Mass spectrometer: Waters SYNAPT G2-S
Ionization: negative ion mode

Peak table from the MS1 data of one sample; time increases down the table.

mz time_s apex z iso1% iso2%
295.154 511 2.6e2 - - -
220.152 515 3.0e2 - - -
93.058 515 3.0e2 - - -
411.370 515 3.0e2 - - -
243.199 515 2.4e2 - - -
189.063 515 2.0e2 - - -
544.283 518 5.6e2 - - -
1084.668 518 5.6e2 1 63 -
673.436 518 4.9e2 - - -
497.311 518 4.2e2 - - -
131.023 518 4.0e2 - - -
951.599 518 3.8e2 - - -
570.312 518 3.5e2 - - -
178.956 518 3.5e2 - - -
1008.450 518 3.4e2 - - -
554.233 518 2.7e2 - - -
213.119 518 2.3e2 - - -
489.280 518 2.2e2 - - -
552.470 518 2.1e2 - - -
128.046 521 3.6e2 - - -
395.234 521 3.4e2 - - -
269.140 521 3.0e2 - - -
655.377 521 2.8e2 - - -
498.285 521 2.8e2 - - -
239.095 521 2.7e2 - - -
379.167 521 2.5e2 - - -
614.357 521 2.5e2 - - -
285.243 521 2.2e2 - - -
479.352 521 2.0e2 - - -
274.982 525 3.7e2 - - -
1043.597 525 3.5e2 - - -
181.018 525 3.5e2 - - -
209.101 525 2.9e2 - - -
429.137 525 2.8e2 - - -
485.257 525 2.7e2 - - -
199.103 525 2.7e2 - - -
627.418 525 2.5e2 - - -
145.940 525 2.4e2 - - -
382.241 525 2.4e2 - - -
201.119 525 2.3e2 - - -
336.223 525 2.2e2 - - -
642.334 525 1.9e2 - - -
465.151 525 1.9e2 - - -
301.163 525 1.9e2 - - -
253.146 528 4.2e2 - - -
152.045 528 3.2e2 - - -
187.141 528 3.1e2 - - -
237.082 528 2.8e2 - - -
295.177 528 2.5e2 - - -
474.266 528 2.5e2 - - -
964.568 528 2.2e2 - - -
862.493 528 2.2e2 - - -
377.077 528 2.1e2 - - -
741.442 531 5.7e2 - - -
1031.487 531 4.4e2 - - -
1043.590 531 3.4e2 - - -
183.110 531 2.8e2 - - -
401.110 531 2.7e2 - - -
660.358 531 2.2e2 - - -
493.339 531 2.0e2 - - -
922.501 534 5.9e2 - - -
1018.575 534 4.3e2 - - -
914.478 534 3.7e2 - - -
249.118 534 2.8e2 - - -
283.154 534 2.5e2 - - -
617.318 534 2.2e2 - - -
211.139 534 2.2e2 - - -
455.231 534 2.0e2 - - -
748.475 537 5.9e2 - - -
351.214 537 3.3e2 - - -
586.329 537 2.6e2 - - -
349.234 537 2.3e2 - - -
775.491 540 4.6e2 - - -
385.178 540 3.2e2 - - -
367.349 540 3.0e2 - - -
331.116 540 3.0e2 - - -
299.184 540 2.4e2 - - -
136.873 540 2.4e2 - - -
151.049 540 2.3e2 - - -
159.075 540 2.2e2 - - -
218.988 540 2.1e2 - - -
187.943 543 4.8e2 - - -
287.185 543 2.7e2 - - -
181.059 543 2.5e2 - - -
369.162 543 2.3e2 - - -
171.111 543 2.3e2 - - -
187.947 546 5.2e2 - - -
241.049 546 4.4e2 - - -
337.178 546 3.0e2 - - -
146.996 546 1.6e2 - - -
313.102 550 3.0e2 - - -
263.166 550 2.5e2 - - -
159.903 550 2.4e2 - - -
322.210 550 2.4e2 - - -
152.044 550 2.3e2 - - -
291.079 550 2.0e2 - - -
251.018 550 1.6e2 - - -
491.318 554 4.9e2 - - -
966.487 554 3.8e2 - - -
726.337 554 3.0e2 - - -
295.154 554 2.7e2 - - -
738.430 554 2.4e2 - - -
805.560 554 2.3e2 - - -
853.436 557 2.5e2 - - -
794.514 557 2.1e2 - - -
153.982 557 1.9e2 - - -
243.199 557 1.9e2 - - -
313.163 560 5.2e2 - - -
750.487 560 4.2e2 - - -
230.990 560 3.8e2 - - -
249.118 560 3.3e2 - - -
187.048 560 3.0e2 - - -
215.170 560 2.1e2 - - -
84.951 560 1.8e2 - - -
263.132 563 2.3e2 - - -
245.086 566 3.7e2 - - -
806.352 566 3.7e2 - - -
473.287 566 2.6e2 - - -
143.998 566 2.6e2 - - -
485.257 566 2.4e2 - - -
297.168 566 2.3e2 - - -
469.262 566 2.2e2 - - -
327.250 566 2.1e2 - - -
286.143 566 2.1e2 - - -
391.240 566 2.0e2 - - -
136.902 566 1.9e2 - - -
344.130 569 6.1e2 - - -
1031.494 569 5.0e2 1 51 -
353.156 569 3.5e2 - - -
243.182 569 3.2e2 - - -
193.095 569 3.0e2 - - -
298.154 569 3.0e2 - - -
379.170 569 2.9e2 - - -
275.167 569 2.8e2 - - -
341.136 569 2.7e2 - - -
337.232 569 2.7e2 - - -
401.110 569 2.5e2 - - -
285.132 569 2.3e2 - - -
231.935 569 2.3e2 - - -
225.154 569 2.2e2 - - -
240.028 569 2.2e2 - - -
269.176 569 2.2e2 - - -
967.584 572 5.0e2 - - -
382.168 572 4.1e2 - - -
275.089 572 3.4e2 - - -
237.115 572 2.9e2 - - -
258.053 572 2.8e2 - - -
223.138 572 2.8e2 - - -
209.088 572 2.7e2 - - -
731.390 572 2.5e2 - - -
517.364 572 2.4e2 - - -
238.075 572 2.4e2 - - -
395.231 572 2.3e2 - - -
225.118 572 2.3e2 - - -
239.071 572 2.1e2 - - -
157.909 572 2.1e2 - - -
584.492 575 4.0e2 - - -
159.990 575 3.3e2 - - -
257.043 575 3.2e2 - - -
505.330 575 3.1e2 - - -
267.124 575 3.0e2 - - -
487.276 575 2.8e2 - - -
267.198 575 2.8e2 - - -
1061.559 575 2.2e2 - - -
93.046 575 2.1e2 - - -
179.044 575 2.0e2 - - -
227.169 575 2.0e2 - - -
397.149 575 1.9e2 - - -
397.319 575 1.8e2 - - -
571.466 578 3.5e2 - - -
485.328 578 2.5e2 - - -
249.034 578 2.2e2 - - -
255.064 583 3.3e2 - - -
243.163 583 2.2e2 - - -
510.287 583 1.9e2 - - -
384.924 583 1.9e2 - - -
385.181 586 3.7e2 - - -
144.933 586 3.0e2 - - -
295.177 586 2.8e2 - - -
239.069 586 2.7e2 - - -
467.262 586 2.5e2 - - -
209.160 586 2.3e2 - - -
295.153 586 2.2e2 - - -
215.134 586 2.1e2 - - -
506.313 586 1.8e2 - - -
308.151 589 2.3e2 - - -
441.184 589 2.2e2 - - -
238.935 589 2.2e2 - - -
243.200 589 2.1e2 - - -
156.904 589 1.8e2 - - -
655.380 589 1.5e2 - - -
737.435 592 5.0e2 - - -
457.298 592 3.4e2 - - -
802.437 592 3.1e2 - - -
395.249 592 3.0e2 - - -
208.992 592 2.9e2 - - -
298.128 592 2.7e2 - - -
835.420 592 2.6e2 - - -
951.600 592 2.4e2 - - -
267.233 592 2.0e2 - - -
